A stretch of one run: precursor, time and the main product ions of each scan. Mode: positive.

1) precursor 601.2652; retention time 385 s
146.100:14.6
150.066:14.6
163.076:15.5
177.113:17.5
210.121:15.1
243.155:16.0
261.110:32.0
262.114:21.4
320.218:14.6
365.135:100.0
366.140:16.5
557.029:13.1
593.920:17.0
595.443:13.1

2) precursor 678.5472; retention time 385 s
133.085:5.7
337.104:48.5
338.108:17.7
339.108:3.3
365.089:3.2
365.136:100.0
366.140:24.0
661.449:13.1
662.460:5.9

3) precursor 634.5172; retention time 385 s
103.053:16.8
121.066:12.2
133.085:32.4
177.110:14.3
199.095:19.3
212.138:16.8
291.229:18.1
335.250:16.4
337.104:42.9
341.204:13.0
396.113:12.2
617.423:100.0
618.428:25.6
619.444:12.2

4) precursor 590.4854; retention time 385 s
121.062:16.9
133.089:16.9
146.091:11.6
177.110:16.1
221.136:17.8
237.119:12.0
255.157:13.2
265.162:18.6
365.132:14.5
447.262:21.1
448.252:14.1
529.358:13.6
573.399:100.0
574.401:42.2

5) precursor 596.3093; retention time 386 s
105.034:60.8
121.104:26.8
133.086:42.3
149.059:100.0
163.076:82.5
177.113:38.1
184.112:24.7
189.158:25.8
193.085:35.0
199.099:26.8
210.115:27.8
331.167:36.1
341.103:48.5
509.278:25.8

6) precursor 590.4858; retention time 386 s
131.072:9.4
133.087:19.8
177.111:19.1
210.115:9.1
247.208:9.4
253.146:9.9
291.234:30.8
292.234:11.5
335.261:12.5
380.164:9.7
447.257:25.3
448.250:9.7
573.400:100.0
574.404:44.9

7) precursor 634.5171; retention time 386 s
107.049:15.0
111.108:15.0
119.087:15.0
121.064:20.0
177.113:41.1
291.239:37.2
335.259:17.8
337.105:16.7
453.743:16.7
491.290:30.5
617.427:100.0
618.433:21.1
619.438:23.9
626.887:14.4

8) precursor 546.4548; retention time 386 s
118.078:11.4
133.086:18.2
234.908:11.0
291.231:20.7
292.236:13.5
296.085:11.4
337.106:34.2
403.233:80.6
404.230:12.2
485.348:13.9
527.800:11.8
529.377:100.0
530.380:54.9
531.386:15.2

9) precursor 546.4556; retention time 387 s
133.087:18.5
177.113:8.9
221.138:15.5
247.206:10.7
253.140:6.4
291.234:20.6
335.257:8.9
337.107:16.6
338.105:7.4
403.231:22.6
404.234:20.4
529.373:100.0
530.377:36.9
531.374:11.2

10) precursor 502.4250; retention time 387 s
105.071:13.4
177.112:11.7
247.204:13.9
265.175:12.8
291.234:16.7
292.231:9.2
316.191:7.5
359.205:55.7
360.212:9.2
361.213:10.6
403.231:8.4
485.345:100.0
486.354:39.8
487.353:9.2

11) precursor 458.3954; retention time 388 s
121.065:9.1
123.044:7.2
133.086:13.0
160.119:8.5
177.116:11.0
227.125:9.9
315.180:98.3
316.183:38.0
318.186:7.2
363.313:13.8
363.890:7.2
417.273:9.6
441.322:100.0
442.326:12.4

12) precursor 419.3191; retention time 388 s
105.034:18.1
141.109:10.1
144.077:12.6
163.076:100.0
164.076:16.8
165.081:11.3
177.112:9.7
189.087:10.5
213.120:10.5
241.732:9.7
289.167:11.3
291.193:9.7
371.208:10.9
398.109:10.5

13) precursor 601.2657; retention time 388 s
105.035:19.2
133.087:14.4
149.059:17.0
150.062:17.5
221.134:17.0
233.076:13.5
261.105:24.0
283.268:13.5
365.134:100.0
502.821:16.6
503.318:17.0
593.914:27.5
594.409:17.5
596.888:14.4

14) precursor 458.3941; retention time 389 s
119.089:7.0
133.083:12.0
177.111:18.0
209.117:13.8
215.139:6.8
227.127:6.8
227.229:6.2
233.077:9.1
243.152:6.2
309.092:7.6
315.181:100.0
316.183:23.7
441.322:76.0
442.325:25.3

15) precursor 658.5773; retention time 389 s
163.071:23.9
185.114:21.1
205.108:22.0
221.152:25.7
334.098:21.1
346.275:22.0
359.210:22.0
365.137:65.1
459.278:49.5
640.472:34.9
641.488:58.7
642.483:43.1
643.724:22.9
656.497:100.0

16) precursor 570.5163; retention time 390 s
133.085:40.2
177.113:62.6
178.123:28.0
221.136:94.4
271.263:36.4
309.190:44.9
315.300:38.3
371.233:46.7
372.226:29.9
551.411:51.4
552.412:42.0
553.428:100.0
555.427:29.0
568.438:35.5

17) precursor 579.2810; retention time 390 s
105.035:61.3
106.037:13.7
133.087:27.0
149.059:100.0
163.077:84.4
164.077:24.2
193.086:54.3
221.117:16.4
399.147:24.2
563.399:15.6
571.905:14.1
572.398:15.2
572.904:15.2
576.402:14.8

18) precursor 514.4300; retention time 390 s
133.085:22.8
155.101:15.8
221.135:27.2
414.758:29.9
503.311:15.8
505.863:100.0
506.370:50.5
506.873:31.5
507.361:19.6
508.338:54.4
508.837:17.9
511.336:19.0
512.328:53.8
512.832:20.6

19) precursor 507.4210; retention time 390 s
133.085:16.6
177.113:12.4
221.139:13.1
406.244:12.4
407.335:14.3
424.364:29.6
429.320:100.0
430.320:44.3
498.856:44.9
499.367:28.0
501.332:40.8
501.834:19.4
505.351:16.6
505.861:39.2

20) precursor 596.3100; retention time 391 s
105.034:32.8
106.038:8.7
133.085:8.9
149.060:83.9
150.064:13.0
163.075:100.0
193.084:34.3
221.117:21.0
320.748:10.2
341.104:41.4
369.136:23.9
370.152:11.1
399.143:15.6
579.217:10.8

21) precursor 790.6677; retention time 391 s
133.086:35.4
163.107:36.9
183.212:41.5
197.079:36.9
286.934:38.5
381.036:40.0
445.124:41.5
452.190:35.4
491.399:38.5
753.664:44.6
763.768:43.1
773.570:100.0
774.573:38.5
788.562:64.6

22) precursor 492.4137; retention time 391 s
133.084:39.7
254.136:14.8
321.254:23.3
333.185:19.6
393.243:23.3
396.204:14.8
483.852:100.0
484.352:56.1
484.851:24.9
486.336:37.6
486.826:21.7
490.315:59.8
490.365:14.8
490.805:24.9

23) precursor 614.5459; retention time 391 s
89.062:22.6
133.087:34.7
221.140:32.3
309.193:25.8
337.108:29.8
353.221:66.1
415.251:45.2
595.472:35.5
596.444:32.3
597.456:92.7
598.458:100.0
599.467:33.1
611.391:24.2
612.462:57.3

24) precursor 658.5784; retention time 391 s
133.019:23.3
133.082:24.3
177.113:72.8
179.000:26.2
215.022:24.3
221.139:63.1
243.149:23.3
353.219:36.9
364.797:25.2
435.313:24.3
640.469:30.1
641.485:100.0
642.485:28.2
656.492:82.5

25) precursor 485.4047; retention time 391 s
133.086:46.4
232.131:31.6
384.235:34.2
392.752:33.5
407.340:39.3
465.380:65.8
466.385:40.7
476.841:96.1
477.348:52.9
479.320:43.2
479.823:26.4
482.404:100.0
483.411:49.7
483.856:61.3

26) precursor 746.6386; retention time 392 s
133.084:33.5
177.112:44.7
178.076:15.3
181.129:17.6
315.292:22.9
459.032:17.1
481.226:16.5
484.365:21.2
524.776:17.1
580.690:21.2
729.532:100.0
730.537:58.2
731.545:16.5
744.548:23.5

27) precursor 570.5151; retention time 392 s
133.084:22.3
177.116:19.8
221.137:13.9
233.068:12.2
243.157:16.0
261.108:13.4
315.293:22.3
321.753:11.8
371.229:50.4
421.181:11.8
551.413:16.4
553.432:100.0
554.427:25.6
568.441:37.4

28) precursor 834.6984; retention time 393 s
95.051:16.6
97.062:15.3
106.072:16.6
177.113:28.8
221.135:19.6
249.166:18.4
353.214:29.4
478.235:23.3
563.618:16.6
651.902:15.9
746.287:16.6
817.588:100.0
818.473:17.2
818.591:19.6

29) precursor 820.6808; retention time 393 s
133.086:71.0
149.059:25.8
261.109:31.2
265.166:24.7
295.049:25.8
309.195:24.7
337.098:29.0
337.136:24.7
495.050:34.4
516.244:30.1
656.932:26.9
803.569:100.0
817.580:46.2
818.602:31.2

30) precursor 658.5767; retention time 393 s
133.083:18.2
177.112:19.6
199.125:10.1
221.139:29.0
315.294:10.8
365.131:17.9
415.249:15.2
436.197:9.8
536.424:9.5
626.393:15.2
641.485:100.0
642.489:27.7
656.362:10.1
656.494:17.9

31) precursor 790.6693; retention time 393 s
117.094:37.1
133.083:24.1
177.112:32.8
179.112:21.5
265.168:25.9
302.120:20.7
321.126:19.0
397.249:19.8
757.818:20.7
769.521:22.4
771.419:22.4
773.562:100.0
774.550:52.6
788.583:35.4

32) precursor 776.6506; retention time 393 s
117.093:44.2
133.087:85.9
177.111:39.2
221.137:36.7
257.247:60.0
265.176:35.8
309.193:40.0
469.238:29.2
587.253:26.7
634.582:25.0
759.549:100.0
760.550:55.0
773.565:58.4
774.569:45.0

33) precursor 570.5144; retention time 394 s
133.087:33.5
221.139:43.6
265.159:14.5
271.261:15.4
315.289:18.5
320.745:13.7
337.105:18.9
365.139:15.4
371.222:43.2
465.370:22.5
553.429:100.0
554.432:37.9
555.435:16.7
568.438:33.5

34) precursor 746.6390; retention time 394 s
117.090:8.8
133.085:17.7
177.113:12.1
221.138:15.5
265.161:16.4
315.287:11.0
353.221:12.6
367.753:8.3
397.244:8.8
547.332:12.6
685.509:8.0
729.536:100.0
730.546:31.6
731.538:14.7

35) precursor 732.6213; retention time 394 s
133.087:32.9
177.113:58.8
178.117:18.8
221.141:34.7
301.270:21.2
309.193:40.0
315.296:25.3
353.216:29.4
547.332:17.7
671.492:18.2
715.517:100.0
716.527:50.6
717.529:31.8
729.532:67.0

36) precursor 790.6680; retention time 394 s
133.087:56.0
155.085:29.8
177.112:66.7
265.170:36.9
316.289:29.8
415.257:36.9
513.812:27.4
524.726:28.6
656.260:28.6
694.915:27.4
731.544:27.4
737.395:29.8
773.559:100.0
774.572:83.3

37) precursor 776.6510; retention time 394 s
133.083:28.4
162.118:31.8
216.182:34.1
258.245:30.7
265.166:31.8
273.095:35.2
309.198:40.9
353.213:32.9
591.365:32.9
634.297:34.1
640.994:34.1
707.490:44.3
710.876:30.7
759.545:100.0

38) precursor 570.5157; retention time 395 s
133.085:11.7
161.117:9.2
177.111:8.6
221.138:13.2
265.161:8.3
272.272:9.2
315.289:10.2
316.286:7.9
353.215:7.1
371.228:24.4
372.234:11.9
553.432:100.0
554.435:18.2
555.435:9.6

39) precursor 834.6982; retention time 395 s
177.120:47.9
263.146:47.9
293.213:47.9
365.134:56.2
387.217:47.9
398.244:58.3
486.821:52.1
497.291:50.0
633.951:54.2
668.623:58.3
678.328:50.0
711.311:52.1
817.577:100.0
818.595:91.7

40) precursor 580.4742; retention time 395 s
117.091:53.1
133.087:68.7
289.163:50.6
361.127:67.5
377.214:53.1
460.204:45.8
480.798:59.1
507.264:42.2
571.897:53.1
572.403:100.0
572.912:67.5
574.891:37.4
577.411:50.6
578.416:55.4

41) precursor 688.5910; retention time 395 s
133.086:44.1
135.103:11.6
177.112:34.2
221.138:20.0
257.247:18.3
265.165:15.2
301.270:19.5
309.192:14.7
353.216:17.3
671.499:100.0
672.495:35.2
673.512:17.8
685.509:33.5
686.520:16.4

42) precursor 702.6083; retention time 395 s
133.083:20.3
163.075:26.7
177.114:31.2
265.169:28.7
271.261:18.8
309.191:18.3
315.289:14.8
343.150:14.8
365.135:80.2
366.135:13.4
503.304:23.8
685.507:100.0
686.511:68.3
687.508:34.1

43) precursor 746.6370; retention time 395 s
102.067:14.1
133.085:18.1
143.086:12.1
175.097:13.1
205.100:13.1
315.284:19.6
353.217:17.1
359.312:20.1
581.251:13.6
587.643:13.1
729.533:100.0
730.544:62.8
731.549:34.7
744.463:12.6

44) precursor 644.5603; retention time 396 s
133.086:36.0
177.111:21.2
213.221:15.2
221.139:19.9
257.248:25.7
265.166:28.2
301.272:11.0
315.285:9.8
366.141:9.8
459.280:13.6
627.468:100.0
628.469:50.6
641.484:18.8
642.483:12.7

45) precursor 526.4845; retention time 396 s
125.131:6.1
133.087:23.1
177.114:14.4
221.139:8.6
265.171:11.4
271.264:12.3
298.735:7.0
309.189:6.1
315.292:7.4
327.201:25.7
328.200:5.8
509.406:100.0
510.408:30.6
511.404:6.2

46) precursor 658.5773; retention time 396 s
133.085:27.2
177.112:38.6
183.210:9.2
221.139:10.6
309.193:9.0
315.292:12.0
371.225:9.2
459.281:24.2
561.402:10.6
597.451:13.0
641.480:100.0
642.485:69.3
643.488:13.6
656.502:9.2

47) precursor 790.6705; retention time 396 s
133.086:58.8
170.110:36.8
177.109:36.8
251.087:38.2
353.214:35.3
395.009:39.7
441.257:35.3
461.048:45.6
477.552:35.3
513.745:36.8
750.927:36.8
773.558:91.2
774.563:100.0
775.565:47.1

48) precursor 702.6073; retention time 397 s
121.102:9.8
133.088:37.6
163.079:25.1
177.110:12.5
221.141:20.7
222.142:10.2
271.268:9.5
315.289:10.8
365.136:20.3
503.310:20.0
685.514:100.0
686.510:63.1
687.502:12.9
700.518:12.2

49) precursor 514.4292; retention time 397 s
133.086:31.6
146.093:12.1
333.189:19.2
414.763:26.9
417.241:15.4
495.389:27.5
505.863:100.0
506.368:42.6
506.867:24.2
508.343:49.5
508.843:23.9
509.345:11.3
512.313:14.0
512.415:51.6

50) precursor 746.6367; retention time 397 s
133.088:11.2
161.115:18.0
183.214:13.3
199.108:11.2
199.130:11.2
221.140:14.2
233.109:11.2
265.165:16.3
271.265:15.5
309.188:11.2
397.240:13.3
729.534:100.0
730.545:44.7
731.540:17.2

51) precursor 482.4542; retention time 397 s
133.085:57.9
155.100:15.8
177.110:34.0
195.127:16.2
199.126:17.8
221.136:38.2
243.155:16.6
271.264:24.3
283.175:90.3
309.195:19.3
316.295:13.9
465.379:100.0
466.386:39.0
467.378:22.0

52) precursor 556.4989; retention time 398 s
133.086:26.4
177.113:23.9
213.224:6.5
221.138:10.3
257.248:19.2
258.250:5.9
265.164:5.7
301.272:12.8
371.228:22.2
372.230:7.1
495.388:7.6
539.415:100.0
540.417:39.0
541.424:13.1

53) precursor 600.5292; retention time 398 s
117.095:11.0
133.085:17.8
173.151:16.2
177.111:34.3
213.221:12.6
257.245:12.6
365.137:21.7
366.136:12.3
415.256:27.7
416.260:13.4
539.417:13.4
583.442:100.0
584.451:28.5
597.456:18.3

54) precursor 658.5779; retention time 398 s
117.093:9.8
133.083:29.5
177.113:25.7
178.113:10.3
265.165:23.6
271.263:14.1
315.284:12.3
371.226:13.6
403.339:9.2
459.282:23.9
561.398:13.6
598.477:11.8
641.485:100.0
642.489:39.6

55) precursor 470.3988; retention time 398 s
133.084:22.2
177.111:13.5
221.136:17.3
362.223:24.9
370.736:35.3
373.212:23.3
451.362:89.0
452.366:24.7
461.838:92.4
462.341:57.9
462.844:25.6
464.315:61.1
464.813:23.1
468.388:100.0

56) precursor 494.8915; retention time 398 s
133.085:33.4
221.136:22.6
265.167:27.5
392.746:19.7
393.245:16.5
395.226:23.8
483.849:82.5
484.353:39.8
484.850:19.9
486.329:72.2
486.834:37.8
492.365:100.0
492.865:58.7
493.365:24.3

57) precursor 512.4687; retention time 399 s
133.086:27.8
177.112:19.8
213.219:7.7
221.139:10.8
257.248:15.9
283.177:5.1
301.275:11.2
309.190:4.8
327.201:28.8
328.206:5.3
406.252:4.9
495.390:100.0
496.392:30.7
497.397:4.9

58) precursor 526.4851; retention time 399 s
133.086:26.6
177.113:14.2
178.120:4.6
199.129:4.0
221.137:8.0
265.163:7.2
271.262:4.0
309.193:5.1
315.289:11.4
327.200:47.5
328.206:8.6
509.405:100.0
510.410:38.6
511.417:8.7

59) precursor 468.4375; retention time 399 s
117.091:5.0
133.086:25.1
169.195:5.8
177.111:22.0
221.138:11.6
257.247:17.1
258.259:6.7
265.165:5.9
283.175:23.5
284.176:6.0
301.273:5.6
362.222:8.6
451.363:100.0
452.365:28.9

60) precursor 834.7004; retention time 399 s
117.096:16.6
133.084:29.8
161.119:11.1
177.112:19.6
180.127:11.1
205.142:16.6
265.166:14.0
315.290:30.6
635.392:24.7
811.248:12.3
817.588:100.0
818.591:59.1
819.589:14.5
832.614:15.7

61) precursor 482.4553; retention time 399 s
133.085:24.6
177.112:18.6
183.215:3.0
221.137:8.1
239.155:4.1
265.163:3.4
271.261:6.5
283.175:53.1
284.181:11.1
315.287:7.7
450.794:4.6
465.379:100.0
466.382:26.5
467.386:7.3

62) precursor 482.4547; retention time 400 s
133.085:20.0
177.113:14.1
271.266:6.5
283.174:61.0
284.176:7.2
315.289:8.4
450.291:5.9
450.792:4.7
461.276:4.8
461.770:4.3
465.380:100.0
466.382:20.4
467.384:5.6
468.382:4.5

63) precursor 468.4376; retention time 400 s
133.085:25.0
169.196:7.2
177.112:24.7
221.139:18.5
257.246:22.7
265.161:10.6
283.176:27.3
362.222:18.0
370.734:11.6
451.363:100.0
452.364:13.8
453.367:7.9
462.338:8.2
465.389:8.7

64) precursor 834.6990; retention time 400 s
133.087:48.3
175.096:18.9
177.108:27.2
221.136:42.8
271.258:29.4
309.192:23.9
315.292:23.9
441.266:22.8
635.375:27.8
737.503:34.4
738.506:36.7
817.588:100.0
818.590:46.7
819.599:18.9

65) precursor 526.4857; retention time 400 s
133.085:9.6
177.112:10.7
221.137:7.3
265.165:4.7
271.260:6.3
283.176:4.2
309.191:3.2
315.290:7.9
327.202:31.5
328.207:7.4
465.381:3.3
509.405:100.0
510.407:38.9
511.411:4.9

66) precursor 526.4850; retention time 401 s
133.085:15.7
173.154:4.3
177.112:17.5
183.212:4.8
221.139:11.7
239.149:4.0
265.163:4.0
271.263:8.6
315.290:9.7
327.200:36.0
328.208:7.2
509.405:100.0
510.408:35.1
511.414:8.8

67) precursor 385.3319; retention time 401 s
124.078:67.6
133.087:78.4
146.096:75.7
161.011:59.5
166.083:59.5
189.040:86.5
205.932:64.9
207.051:64.9
210.115:62.2
224.105:70.3
230.148:73.0
233.069:100.0
324.190:62.2
344.063:59.5

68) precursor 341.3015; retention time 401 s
91.052:6.5
105.034:58.5
106.036:7.7
145.018:6.5
163.076:100.0
164.079:19.8
169.045:5.9
191.085:5.9
228.943:5.9
240.231:6.2
270.034:8.0
293.068:7.1
298.041:5.9
325.828:6.2

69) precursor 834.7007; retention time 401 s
113.131:15.3
177.114:36.2
183.209:15.3
221.139:39.9
391.386:15.3
400.179:17.8
441.265:18.4
613.691:17.8
737.508:36.8
738.501:17.2
795.548:16.0
817.591:100.0
818.585:42.3
819.586:21.5

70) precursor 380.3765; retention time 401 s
107.068:13.5
127.147:14.5
133.084:34.4
163.030:12.2
169.193:11.8
177.113:8.8
195.122:61.5
196.128:20.6
213.220:13.5
331.199:9.1
363.230:9.5
363.309:100.0
364.316:35.5
378.325:12.2

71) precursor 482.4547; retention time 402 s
133.086:29.6
177.112:20.0
183.214:4.1
221.137:9.0
243.149:5.4
265.170:4.0
271.264:10.1
272.287:4.4
283.175:78.2
284.178:9.6
315.292:5.9
465.380:100.0
466.382:46.2
467.384:11.2

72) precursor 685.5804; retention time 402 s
117.091:28.2
133.087:44.1
177.112:100.0
221.138:32.7
227.243:24.1
265.166:41.8
271.264:26.4
272.267:20.5
315.293:21.4
327.196:19.5
353.218:19.1
421.360:29.6
503.305:48.2
509.421:19.1

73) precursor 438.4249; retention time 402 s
125.130:3.8
133.086:23.3
134.089:5.2
177.111:21.4
183.214:5.0
221.135:6.3
239.149:74.0
240.149:7.1
241.155:4.1
271.268:5.3
377.321:5.6
421.353:100.0
422.357:27.9
423.357:7.0

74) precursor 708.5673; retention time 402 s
133.090:6.7
155.070:6.2
365.135:100.0
366.139:16.9
377.706:6.2
403.291:5.7
577.848:5.7
679.591:6.2
687.023:6.0
687.518:6.9
688.526:11.2
704.542:25.8
705.546:17.4
706.921:5.7

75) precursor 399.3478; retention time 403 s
100.989:44.2
133.094:60.5
155.102:46.5
160.001:46.5
161.026:51.2
196.120:48.9
206.111:48.9
221.138:55.8
228.940:60.5
257.207:60.5
264.936:58.2
335.142:51.2
357.118:48.9
397.297:100.0

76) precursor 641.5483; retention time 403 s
133.086:23.9
177.112:14.2
183.208:8.5
221.139:12.6
271.263:7.7
315.291:7.5
325.198:71.9
326.202:21.0
337.103:100.0
338.108:21.8
339.106:5.9
341.175:11.7
459.279:15.8
597.452:5.6

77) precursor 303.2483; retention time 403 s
89.024:3.3
117.019:4.2
145.086:100.0
146.089:11.9
147.091:3.3
173.079:3.3
201.148:14.8
202.148:3.3

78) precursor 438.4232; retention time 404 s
133.086:17.8
134.089:4.3
151.096:5.5
177.112:19.2
183.209:6.3
195.117:4.1
221.140:4.6
239.149:87.5
240.153:16.3
271.261:4.7
315.297:5.5
421.352:100.0
422.355:21.3
423.365:6.9

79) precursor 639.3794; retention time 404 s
133.085:22.9
177.113:10.4
183.209:6.0
221.137:10.7
265.166:7.2
325.198:100.0
326.202:18.1
337.105:82.9
338.106:19.7
415.257:5.8
459.277:11.6
460.275:6.0
636.411:8.8
637.417:8.9

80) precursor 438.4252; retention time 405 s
127.148:3.9
133.085:23.8
151.096:5.3
155.097:4.0
177.112:10.1
199.129:3.4
221.136:4.5
239.149:100.0
240.154:12.8
271.263:3.9
315.290:4.9
421.351:97.2
422.357:34.1
423.357:5.4

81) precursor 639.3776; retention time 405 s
133.088:12.7
177.110:15.0
183.211:9.6
221.137:17.3
265.162:16.1
271.265:11.2
315.290:8.0
325.200:100.0
326.202:19.8
337.104:85.5
338.107:14.5
459.279:16.3
597.458:8.5
636.417:14.2

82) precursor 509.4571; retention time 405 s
133.086:61.6
134.089:8.7
177.112:52.1
183.211:18.7
221.137:29.5
227.234:12.4
239.147:8.6
271.264:16.3
283.176:14.3
309.188:7.9
315.291:20.5
327.201:100.0
328.206:16.0
465.380:8.0

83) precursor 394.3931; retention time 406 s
113.129:3.1
133.085:12.2
151.096:5.8
177.113:10.0
195.123:100.0
196.126:10.0
271.263:3.3
377.327:50.9
378.329:14.2

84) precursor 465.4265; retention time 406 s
133.085:52.2
134.098:11.3
177.111:37.5
183.215:10.5
221.138:11.1
222.140:7.5
239.148:11.6
271.258:14.4
283.176:100.0
284.178:14.9
285.175:9.8
315.290:16.5
421.352:9.8
463.303:8.7

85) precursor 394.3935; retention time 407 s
133.085:16.1
177.112:10.2
195.123:100.0
196.127:14.5
377.326:57.0
378.328:10.6
379.334:3.9

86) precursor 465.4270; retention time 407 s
111.113:11.3
133.085:79.7
151.102:7.3
177.113:47.6
178.119:7.3
183.210:13.0
195.124:9.0
262.276:7.3
265.164:10.4
270.800:7.3
271.263:17.5
283.175:100.0
284.175:18.0
315.291:13.0

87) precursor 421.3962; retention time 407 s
89.062:4.4
111.117:8.0
127.147:4.1
133.085:26.3
134.092:6.8
141.156:3.8
144.074:3.9
151.099:9.5
177.111:18.1
183.210:9.9
193.097:4.6
239.148:100.0
240.148:21.1
315.300:5.8

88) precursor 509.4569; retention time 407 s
111.119:11.5
127.149:11.2
133.085:54.0
177.112:46.7
178.118:11.2
183.213:34.2
195.124:13.5
239.147:18.1
257.159:9.2
284.169:11.5
315.286:12.8
327.200:100.0
328.209:21.7
421.347:9.9

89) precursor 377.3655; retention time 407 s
99.913:5.1
107.068:5.1
127.151:17.9
133.087:29.7
134.083:5.6
141.160:8.0
151.095:7.2
177.112:13.0
195.122:100.0
196.130:18.8
241.895:6.8
288.249:5.1
298.131:5.3
356.172:5.6

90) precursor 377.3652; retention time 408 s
107.073:4.2
113.134:4.9
128.150:4.2
133.084:26.4
134.091:4.7
151.096:11.2
177.113:7.2
183.207:9.7
190.863:4.2
195.123:100.0
196.124:19.7
208.134:4.4
271.264:5.3
338.012:5.1

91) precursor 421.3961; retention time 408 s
97.099:3.7
127.147:5.0
133.086:41.4
144.077:4.3
151.095:5.0
177.112:22.5
185.081:5.3
195.123:4.8
237.913:4.1
239.150:100.0
240.149:7.1
241.157:3.8
337.117:4.3
377.322:4.6

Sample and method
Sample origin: Homo sapiens
Acquired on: maXis
Study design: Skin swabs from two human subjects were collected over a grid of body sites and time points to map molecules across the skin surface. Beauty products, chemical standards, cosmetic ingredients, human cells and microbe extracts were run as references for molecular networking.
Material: skin swab
Study: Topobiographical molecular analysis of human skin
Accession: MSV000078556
